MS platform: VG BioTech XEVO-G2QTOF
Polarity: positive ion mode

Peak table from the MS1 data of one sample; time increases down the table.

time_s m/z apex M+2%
182 478.153 2.2e2 -
182 711.204 1.6e2 -
182 265.151 1.5e2 -
182 347.124 2.6e2 -
183 747.152 2.7e2 -
183 1063.289 2.1e2 -
183 238.056 1.4e2 -
184 175.147 3.8e2 -
184 737.165 2.7e2 -
184 735.158 2.4e2 -
184 762.104 2.3e2 -
185 395.055 4.0e2 -
185 1116.226 3.5e2 -
185 601.079 2.5e2 -
185 912.190 1.2e2 -
185 724.211 1.1e2 -
186 708.199 3.4e2 -
186 913.722 2.1e2 -
186 601.089 2.0e2 -
188 551.617 1.7e2 -
188 398.145 1.5e2 -
188 157.047 1.3e2 -
189 461.231 2.3e2 -
189 1114.194 1.2e2 -
189 395.074 1.2e2 -
190 710.227 2.6e2 -
190 270.005 1.7e2 -
190 472.240 1.5e2 -
190 561.099 1.4e2 -
190 148.062 1.2e2 -
191 179.030 2.5e2 -
191 762.120 2.4e2 -
191 133.064 2.3e2 -
191 377.089 1.2e2 -
191 535.142 3.7e2 -
191 325.067 2.0e2 -
191 449.039 1.9e2 -
191 127.080 1.3e2 -
192 693.209 3.4e2 -
192 181.052 3.1e2 -
192 343.081 1.9e2 -
192 374.078 1.8e2 -
193 127.074 2.8e2 -
193 694.268 1.7e2 -
193 607.151 1.1e2 -
193 675.196 1.1e2 -
193 454.017 3.2e2 -
193 202.952 1.6e2 -
194 422.138 2.3e2 -
194 229.154 2.2e2 -
194 179.033 1.8e2 -
194 694.282 1.8e2 -
194 207.097 1.3e2 -
194 177.059 1.1e2 -
194 484.204 2.7e2 -
194 660.175 1.8e2 -
196 354.089 1.7e2 -
196 158.002 1.1e2 -
196 456.069 3.1e2 -
196 357.120 1.2e2 -
197 448.212 3.2e2 -
197 210.151 2.0e2 -
197 710.187 1.8e2 -
197 707.196 2.9e2 -
197 517.133 2.4e2 -
197 679.234 2.3e2 -
197 127.037 1.2e2 -
198 448.228 2.9e2 -
198 171.994 1.5e2 -
198 345.131 1.4e2 -
198 472.248 1.1e2 -
198 479.161 4.1e2 -
198 153.127 1.2e2 -
198 163.073 1.8e2 -
198 128.951 1.8e2 -
198 956.303 1.3e2 -
198 153.087 1.1e2 -
199 130.965 3.6e2 -
199 158.006 1.2e2 -
199 339.079 1.1e2 -
199 182.988 1.6e2 -
200 225.078 3.2e2 -
200 131.047 2.6e2 -
200 194.059 2.5e2 -
200 186.956 2.4e2 -
200 154.993 1.3e2 -
200 652.243 1.2e2 -
201 517.140 3.7e2 -
201 111.020 2.4e2 -
201 158.998 1.3e2 -
201 158.956 2.5e2 -
201 707.169 2.4e2 -
201 410.027 1.4e2 -
202 291.176 3.4e2 -
202 182.981 1.6e2 -
202 175.148 1.4e2 -
202 212.164 2.5e2 -
204 647.206 3.9e2 -
204 288.012 3.1e2 -
204 337.088 2.5e2 -
